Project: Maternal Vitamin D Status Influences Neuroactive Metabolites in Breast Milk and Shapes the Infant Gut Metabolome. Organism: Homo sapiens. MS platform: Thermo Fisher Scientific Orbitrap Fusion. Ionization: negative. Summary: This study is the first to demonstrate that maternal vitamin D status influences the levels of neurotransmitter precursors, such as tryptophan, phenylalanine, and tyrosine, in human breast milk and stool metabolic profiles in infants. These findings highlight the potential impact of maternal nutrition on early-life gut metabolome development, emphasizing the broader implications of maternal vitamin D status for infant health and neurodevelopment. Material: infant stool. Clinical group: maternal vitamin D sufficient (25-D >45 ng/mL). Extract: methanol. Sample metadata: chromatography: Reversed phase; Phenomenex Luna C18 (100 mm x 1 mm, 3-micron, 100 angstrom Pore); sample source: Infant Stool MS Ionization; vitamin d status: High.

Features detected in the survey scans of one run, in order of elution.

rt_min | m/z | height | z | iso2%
8.34 | 202.071 | 2.1e4 | - | -
8.34 | 202.084 | 2.0e4 | - | -
8.35 | 103.040 | 2.4e4 | - | -
8.36 | 169.993 | 2.4e4 | - | -
8.39 | 117.929 | 3.4e4 | - | -
8.39 | 144.992 | 2.1e4 | - | -
8.39 | 145.051 | 4.5e4 | - | -
8.42 | 145.051 | 4.0e4 | - | -
8.42 | 308.994 | 3.9e4 | - | -
8.43 | 112.986 | 4.7e4 | - | -
8.43 | 117.929 | 3.4e4 | - | -
8.44 | 129.056 | 1.1e5 | - | -
8.44 | 131.071 | 2.6e4 | - | -
8.45 | 117.929 | 3.5e4 | - | -
8.47 | 169.993 | 2.1e4 | - | -
8.48 | 117.019 | 6.7e4 | - | -
8.48 | 145.051 | 4.1e4 | - | -
8.51 | 145.051 | 4.4e4 | - | -
8.51 | 144.992 | 2.0e4 | - | -
8.52 | 121.029 | 5.4e4 | - | -
8.52 | 310.002 | 4.9e4 | - | -
8.52 | 103.040 | 2.3e4 | - | -
8.52 | 123.009 | 2.3e4 | - | -
8.52 | 129.019 | 2.2e4 | - | -
8.52 | 202.071 | 2.2e4 | - | -
8.53 | 129.056 | 1.1e5 | - | -
8.55 | 117.929 | 3.1e4 | - | -
8.55 | 144.992 | 2.0e4 | - | -
8.55 | 145.931 | 6.8e4 | - | -
8.55 | 112.986 | 4.3e4 | - | -
8.58 | 144.067 | 6.9e4 | - | -
8.58 | 117.019 | 6.3e4 | - | -
8.58 | 180.053 | 3.4e4 | - | -
8.58 | 121.029 | 5.3e4 | - | -
8.58 | 173.009 | 4.9e4 | - | -
8.58 | 202.084 | 1.9e4 | - | -
8.58 | 116.035 | 1.8e4 | - | -
8.59 | 145.051 | 4.4e4 | - | -
8.59 | 169.993 | 2.0e4 | - | -
8.60 | 117.929 | 3.1e4 | - | -
8.61 | 129.056 | 1.1e5 | - | -
8.62 | 129.019 | 2.3e4 | - | -
8.64 | 117.019 | 5.8e4 | - | -
8.64 | 144.992 | 2.1e4 | - | -
8.65 | 146.939 | 6.6e4 | - | -
8.65 | 112.985 | 4.3e4 | - | -
8.65 | 131.071 | 2.6e4 | - | -
8.65 | 202.071 | 2.0e4 | - | -
8.66 | 145.051 | 4.5e4 | - | -
8.68 | 129.056 | 1.1e5 | - | -
8.68 | 117.019 | 6.1e4 | - | -
8.68 | 112.985 | 3.9e4 | - | -
8.68 | 157.051 | 2.2e4 | - | -
8.71 | 172.098 | 2.3e4 | - | -
8.73 | 115.040 | 3.0e4 | - | -
8.74 | 129.056 | 1.1e5 | - | -
8.74 | 145.051 | 4.5e4 | - | -
8.74 | 112.986 | 4.3e4 | - | -
8.74 | 117.929 | 3.3e4 | - | -
8.74 | 144.992 | 2.0e4 | - | -
8.77 | 144.067 | 6.9e4 | - | -
8.77 | 146.939 | 6.2e4 | - | -
8.77 | 112.985 | 4.2e4 | - | -
8.77 | 116.035 | 1.8e4 | - | -
8.77 | 143.035 | 2.0e4 | - | -
8.78 | 129.056 | 1.1e5 | - | -
8.78 | 145.051 | 4.6e4 | - | -
8.78 | 103.040 | 2.3e4 | 1 | -
8.79 | 129.019 | 2.1e4 | - | -
8.80 | 144.067 | 6.6e4 | - | -
8.80 | 117.019 | 6.2e4 | - | -
8.80 | 115.040 | 3.2e4 | - | -
8.81 | 121.029 | 5.6e4 | - | -
8.82 | 145.931 | 6.6e4 | - | -
8.84 | 112.985 | 4.3e4 | - | -
8.84 | 202.071 | 1.9e4 | - | -
8.85 | 202.084 | 2.0e4 | - | -
8.85 | 129.056 | 1.2e5 | - | -
8.86 | 181.037 | 7.2e4 | - | -
8.88 | 115.040 | 3.2e4 | - | -
8.88 | 131.071 | 2.2e4 | - | -
8.88 | 103.040 | 2.1e4 | - | -
8.89 | 156.067 | 2.0e4 | - | -
8.90 | 112.986 | 4.0e4 | - | -
8.90 | 117.929 | 2.7e4 | - | -
8.90 | 144.992 | 2.2e4 | - | -
8.92 | 129.056 | 1.1e5 | - | -
8.92 | 131.071 | 2.1e4 | - | -
8.94 | 117.929 | 2.7e4 | - | -
8.94 | 159.066 | 2.0e4 | - | -
8.94 | 129.056 | 1.1e5 | - | -
8.94 | 112.986 | 4.5e4 | - | -
8.94 | 202.071 | 2.0e4 | - | -
8.97 | 145.051 | 4.3e4 | - | -
8.99 | 117.019 | 5.9e4 | - | -
8.99 | 144.992 | 2.0e4 | - | -
9.00 | 336.858 | 1.9e4 | - | -
9.01 | 117.929 | 3.0e4 | - | -
9.02 | 145.051 | 4.0e4 | - | -
9.02 | 131.035 | 2.0e4 | - | -
9.03 | 129.056 | 1.1e5 | - | -
9.03 | 115.040 | 2.9e4 | - | -
9.03 | 131.071 | 2.2e4 | - | -
9.04 | 202.084 | 1.9e4 | - | -
9.05 | 123.009 | 2.1e4 | - | -
9.07 | 115.040 | 2.9e4 | - | -
9.09 | 121.029 | 5.3e4 | - | -
9.09 | 117.019 | 6.1e4 | - | -
9.09 | 112.986 | 4.7e4 | - | -
9.11 | 103.040 | 2.2e4 | - | -
9.12 | 202.084 | 1.9e4 | - | -
9.13 | 145.051 | 4.4e4 | - | -
9.14 | 144.067 | 6.5e4 | - | -
9.14 | 202.071 | 2.2e4 | - | -
9.16 | 103.040 | 2.0e4 | - | -
9.16 | 145.051 | 4.0e4 | - | -
9.17 | 112.986 | 4.4e4 | - | -
9.17 | 159.066 | 2.0e4 | - | -
9.18 | 115.040 | 2.9e4 | - | -
9.19 | 121.029 | 5.1e4 | - | -
9.19 | 117.929 | 3.1e4 | - | -
9.22 | 169.993 | 2.4e4 | - | -
9.22 | 156.067 | 1.9e4 | - | -
9.25 | 131.071 | 2.4e4 | - | -
9.25 | 123.009 | 2.4e4 | - | -
9.25 | 129.056 | 1.2e5 | - | -
9.27 | 121.029 | 5.3e4 | - | -
9.29 | 112.986 | 4.4e4 | - | -
9.29 | 145.051 | 4.2e4 | - | -
9.30 | 129.056 | 1.0e5 | - | -
9.30 | 115.040 | 3.3e4 | - | -
9.30 | 144.992 | 2.0e4 | - | -
9.33 | 144.067 | 6.6e4 | - | -
9.33 | 145.051 | 4.4e4 | - | -
9.33 | 103.040 | 2.1e4 | - | -
9.35 | 129.056 | 1.1e5 | - | -
9.35 | 145.931 | 6.0e4 | - | -
9.35 | 245.114 | 2.9e4 | 1 | -
9.35 | 117.929 | 2.6e4 | - | -
9.36 | 243.051 | 5.5e4 | - | -
9.36 | 275.125 | 5.4e4 | 1 | -
9.36 | 145.051 | 4.6e4 | - | -
9.37 | 144.067 | 6.5e4 | - | -
9.37 | 121.029 | 5.4e4 | - | -
9.38 | 103.040 | 2.2e4 | - | -
9.38 | 169.993 | 2.1e4 | - | -
9.41 | 131.035 | 2.1e4 | - | -
9.41 | 116.035 | 1.9e4 | - | -
9.42 | 144.067 | 7.1e4 | - | -
9.42 | 117.019 | 6.4e4 | - | -
9.42 | 115.040 | 3.2e4 | - | -
9.44 | 146.939 | 6.0e4 | - | -
9.44 | 157.051 | 2.3e4 | 1 | -
9.44 | 159.066 | 2.2e4 | - | -
9.45 | 145.051 | 3.8e4 | - | -
9.46 | 131.035 | 2.2e4 | - | -
9.46 | 169.993 | 2.3e4 | - | -
9.46 | 156.067 | 2.1e4 | - | -
9.47 | 202.084 | 1.8e4 | - | -
9.48 | 117.929 | 2.7e4 | 1 | -
9.51 | 202.072 | 2.2e4 | - | -
9.51 | 144.992 | 1.8e4 | - | -
9.52 | 129.056 | 1.1e5 | - | -
9.52 | 117.929 | 2.5e4 | - | -
9.54 | 115.040 | 3.1e4 | - | -
9.54 | 131.035 | 2.2e4 | - | -
9.54 | 144.067 | 6.5e4 | - | -
9.54 | 112.985 | 4.5e4 | - | -
9.54 | 145.051 | 3.9e4 | - | -
9.54 | 103.040 | 2.1e4 | - | -
9.55 | 100.004 | 1.9e4 | - | -
9.57 | 128.035 | 2.3e4 | - | -
9.59 | 131.071 | 2.2e4 | - | -
9.59 | 103.040 | 2.1e4 | - | -
9.60 | 115.040 | 3.5e4 | - | -
9.60 | 144.992 | 1.9e4 | - | -
9.61 | 129.056 | 1.1e5 | - | -
9.61 | 145.051 | 4.5e4 | - | -
9.62 | 144.067 | 6.9e4 | - | -
9.64 | 278.090 | 4.8e4 | - | -
9.64 | 117.929 | 2.7e4 | - | -
9.64 | 202.084 | 1.8e4 | - | -
9.65 | 367.081 | 1.8e4 | - | -
9.66 | 112.986 | 4.0e4 | - | -
9.67 | 376.003 | 2.2e4 | - | -
9.67 | 202.071 | 2.1e4 | - | -
9.67 | 131.071 | 2.0e4 | - | -
9.67 | 279.082 | 1.9e4 | - | -
9.68 | 144.067 | 7.1e4 | - | -
9.69 | 145.931 | 6.8e4 | - | -
9.69 | 128.035 | 3.0e4 | - | -
9.69 | 117.929 | 2.5e4 | 1 | -
9.71 | 207.931 | 7.4e4 | 1 | -
9.72 | 145.051 | 4.2e4 | - | -
9.72 | 115.040 | 3.2e4 | - | -
9.72 | 117.929 | 2.7e4 | - | -
9.72 | 144.992 | 2.0e4 | - | -
9.74 | 146.939 | 6.0e4 | - | -
9.74 | 112.985 | 4.0e4 | - | -
9.74 | 162.982 | 3.7e4 | - | -
9.75 | 121.029 | 5.2e4 | - | -
9.76 | 202.084 | 1.8e4 | - | -
9.78 | 115.040 | 2.9e4 | - | -
9.78 | 156.067 | 2.0e4 | - | -
9.80 | 131.071 | 2.3e4 | - | -
9.80 | 202.071 | 2.0e4 | - | -
9.81 | 121.029 | 5.1e4 | - | -
9.81 | 145.051 | 4.2e4 | - | -
9.82 | 145.931 | 6.7e4 | - | -
9.82 | 112.985 | 4.0e4 | - | -
9.83 | 129.056 | 1.1e5 | - | -
9.83 | 180.989 | 2.4e4 | 1 | -
9.84 | 144.067 | 6.5e4 | - | -
9.84 | 145.051 | 4.4e4 | - | -
9.84 | 117.929 | 2.7e4 | - | -
9.85 | 145.931 | 6.6e4 | - | -
9.85 | 100.004 | 1.9e4 | - | -
9.87 | 165.042 | 2.1e4 | - | -
9.88 | 129.056 | 1.2e5 | - | -
9.88 | 121.029 | 5.0e4 | - | -
9.88 | 112.986 | 4.3e4 | - | -
9.90 | 145.931 | 6.3e4 | - | -
9.93 | 112.985 | 4.3e4 | - | -
9.93 | 115.040 | 3.0e4 | - | -
9.94 | 145.051 | 4.2e4 | - | -
9.94 | 131.071 | 2.4e4 | - | -
9.96 | 172.098 | 2.3e4 | - | -
9.97 | 146.939 | 6.2e4 | - | -
9.97 | 165.042 | 4.0e4 | - | -
9.99 | 121.029 | 5.0e4 | - | -
10.01 | 165.042 | 3.7e4 | - | -
10.01 | 115.040 | 2.8e4 | - | -
10.01 | 123.009 | 2.3e4 | - | -
10.02 | 121.029 | 4.6e4 | - | -
10.03 | 129.056 | 1.1e5 | - | -
10.03 | 112.986 | 4.7e4 | - | -
10.05 | 188.093 | 1.8e4 | - | -
10.07 | 117.019 | 6.2e4 | - | -
10.07 | 165.042 | 3.7e4 | - | -
10.07 | 117.929 | 3.0e4 | - | -
10.09 | 146.939 | 5.9e4 | 1 | -
10.09 | 145.051 | 4.4e4 | - | -
10.10 | 121.029 | 5.3e4 | - | -
10.11 | 144.992 | 1.8e4 | - | -
10.11 | 202.071 | 1.8e4 | - | -
10.12 | 202.085 | 1.9e4 | - | -
10.13 | 146.939 | 6.0e4 | - | -
10.13 | 103.040 | 2.2e4 | - | -
10.14 | 141.031 | 2.2e4 | - | -
10.16 | 117.019 | 5.8e4 | - | -
10.16 | 121.029 | 4.9e4 | - | -
10.16 | 112.986 | 4.5e4 | - | -
10.16 | 117.929 | 2.5e4 | - | -
10.17 | 131.071 | 2.1e4 | - | -
10.18 | 144.992 | 2.5e4 | - | -
10.18 | 144.067 | 6.9e4 | - | -
10.19 | 121.029 | 5.2e4 | - | -
10.20 | 117.019 | 5.5e4 | - | -
10.20 | 117.929 | 2.6e4 | - | -
10.22 | 118.992 | 1.9e4 | - | -
10.24 | 145.931 | 7.7e4 | - | -
10.24 | 144.067 | 6.7e4 | - | -
10.24 | 145.051 | 4.9e4 | - | -
10.24 | 115.040 | 3.1e4 | - | -
10.24 | 131.071 | 2.3e4 | - | -
10.26 | 121.029 | 4.9e4 | - | -
10.27 | 191.020 | 5.4e4 | - | -
10.27 | 172.098 | 2.2e4 | 1 | -
10.27 | 129.056 | 1.1e5 | - | -
10.27 | 112.985 | 4.4e4 | - | -
10.27 | 162.982 | 3.9e4 | - | -
10.27 | 103.040 | 2.3e4 | - | -
10.28 | 115.040 | 3.1e4 | - | -
10.28 | 117.929 | 3.0e4 | - | -
10.29 | 144.067 | 6.8e4 | - | -
10.30 | 121.029 | 5.5e4 | - | -
10.30 | 145.051 | 4.1e4 | - | -
10.30 | 245.114 | 2.2e4 | - | -
10.33 | 146.939 | 5.2e4 | - | -
10.36 | 115.040 | 2.9e4 | - | -
10.37 | 121.029 | 5.0e4 | - | -
10.38 | 146.939 | 4.8e4 | 1 | -
10.38 | 165.042 | 4.6e4 | - | -
10.39 | 145.051 | 4.7e4 | - | -
10.39 | 117.019 | 6.2e4 | - | -
10.41 | 121.029 | 5.4e4 | - | -
10.42 | 117.929 | 2.8e4 | - | -
10.42 | 207.931 | 9.0e4 | - | -
10.42 | 435.125 | 5.2e4 | - | -
10.43 | 112.985 | 4.4e4 | - | -
10.44 | 202.071 | 2.1e4 | - | -
10.48 | 165.042 | 1.0e5 | - | -
10.48 | 202.084 | 1.8e4 | - | -
10.50 | 145.051 | 4.1e4 | - | -
10.50 | 115.040 | 3.0e4 | - | -
10.51 | 117.929 | 3.1e4 | - | -
10.51 | 163.061 | 1.9e4 | - | -
10.53 | 144.067 | 7.9e4 | - | -
10.53 | 112.986 | 4.5e4 | - | -
10.54 | 165.042 | 8.9e4 | - | -
10.55 | 145.051 | 4.4e4 | - | -
10.56 | 207.931 | 8.4e4 | - | -
10.58 | 115.040 | 3.0e4 | - | -
10.59 | 146.939 | 5.8e4 | - | -
10.60 | 131.071 | 2.4e4 | - | -
10.60 | 112.985 | 4.3e4 | - | -
10.62 | 207.931 | 7.9e4 | 1 | -
10.62 | 161.046 | 4.8e4 | - | -
10.62 | 103.040 | 2.4e4 | - | -
10.63 | 117.929 | 3.2e4 | - | -
10.64 | 100.004 | 1.9e4 | - | -
10.64 | 202.071 | 1.8e4 | - | -
10.65 | 145.931 | 8.4e4 | 1 | -
10.65 | 115.040 | 2.7e4 | - | -
10.65 | 277.119 | 2.7e4 | - | -
10.66 | 145.051 | 4.6e4 | - | -
10.67 | 117.019 | 5.9e4 | - | -
10.68 | 112.986 | 4.8e4 | - | -
10.70 | 129.056 | 1.1e5 | - | -
10.71 | 145.051 | 4.3e4 | - | -
10.71 | 202.071 | 2.6e4 | - | -
10.72 | 202.084 | 1.9e4 | - | -
10.72 | 392.120 | 2.5e4 | 1 | -
10.73 | 129.056 | 1.1e5 | - | -
10.73 | 207.931 | 9.0e4 | - | -
10.73 | 144.067 | 6.7e4 | - | -
10.73 | 112.985 | 4.6e4 | - | -
10.74 | 121.029 | 4.8e4 | - | -
10.76 | 162.049 | 4.8e4 | - | -
10.76 | 103.040 | 2.3e4 | - | -
10.79 | 241.083 | 5.1e4 | 1 | -
10.79 | 145.051 | 4.3e4 | - | -
10.80 | 146.939 | 5.0e4 | - | -
10.80 | 202.071 | 1.9e4 | - | -
10.81 | 287.088 | 8.7e4 | 1 | -
10.82 | 129.056 | 1.2e5 | - | -
10.85 | 162.049 | 1.0e5 | 1 | -
10.85 | 376.009 | 2.4e4 | 1 | -
10.86 | 144.067 | 6.5e4 | - | -
10.86 | 191.020 | 5.4e4 | - | -
10.88 | 115.040 | 3.1e4 | - | -
10.89 | 141.031 | 2.7e4 | - | -
10.89 | 215.973 | 5.1e4 | 1 | -
10.89 | 121.029 | 4.3e4 | - | -
10.90 | 309.109 | 3.3e4 | 1 | -
10.90 | 143.035 | 2.4e4 | - | -
10.91 | 259.963 | 1.1e5 | 1 | -
10.91 | 145.051 | 4.4e4 | - | -
10.91 | 202.071 | 1.8e4 | - | -
10.92 | 260.971 | 5.5e4 | 1 | -
10.92 | 117.019 | 5.7e4 | - | -
10.92 | 117.929 | 3.1e4 | - | -
10.97 | 117.019 | 6.1e4 | - | -
10.98 | 162.049 | 6.9e4 | - | -
10.98 | 115.040 | 3.0e4 | - | -
11.00 | 121.029 | 4.3e4 | - | -
11.01 | 145.931 | 9.6e4 | - | -
11.02 | 112.986 | 4.6e4 | - | -
11.04 | 129.056 | 1.2e5 | - | -
11.04 | 116.035 | 2.1e4 | - | -
11.05 | 144.067 | 6.6e4 | - | -
11.05 | 191.020 | 5.6e4 | - | -
11.05 | 121.029 | 4.8e4 | - | -
11.06 | 207.931 | 9.6e4 | - | -
11.07 | 117.929 | 3.1e4 | - | -
11.08 | 144.067 | 7.1e4 | - | -
11.08 | 115.040 | 3.1e4 | - | -
11.11 | 207.931 | 1.1e5 | - | -
11.11 | 112.986 | 4.8e4 | - | -
11.11 | 103.040 | 2.3e4 | - | -
11.13 | 129.056 | 1.2e5 | - | -
11.13 | 145.051 | 4.8e4 | - | -
11.13 | 146.939 | 5.3e4 | - | -
11.14 | 263.023 | 4.1e4 | - | -
11.15 | 144.067 | 6.9e4 | - | -
11.16 | 585.668 | 1.9e4 | - | -
11.17 | 112.986 | 4.7e4 | - | -
11.18 | 192.981 | 4.1e4 | - | -
11.18 | 162.982 | 3.9e4 | - | -
11.18 | 117.929 | 3.4e4 | - | -
11.19 | 171.066 | 2.9e4 | - | -
11.20 | 121.029 | 4.7e4 | - | -
11.21 | 585.167 | 3.1e4 | - | -
11.22 | 145.931 | 1.1e5 | 1 | -
11.23 | 282.110 | 2.5e4 | 1 | -
11.23 | 149.024 | 1.9e4 | - | -
11.23 | 123.009 | 1.8e4 | - | -
11.25 | 145.051 | 4.7e4 | - | -
11.25 | 202.071 | 2.1e4 | - | -
11.26 | 129.056 | 1.1e5 | - | -
11.27 | 161.046 | 1.2e5 | - | -
11.28 | 225.088 | 3.9e4 | 1 | -
11.30 | 117.019 | 6.2e4 | - | -
11.30 | 115.040 | 3.1e4 | - | -
11.31 | 129.056 | 1.1e5 | - | -
11.31 | 144.067 | 6.8e4 | - | -
11.31 | 156.067 | 1.9e4 | - | -
11.34 | 145.051 | 5.1e4 | - | -
11.34 | 117.929 | 3.3e4 | - | -
11.36 | 202.084 | 1.8e4 | - | -
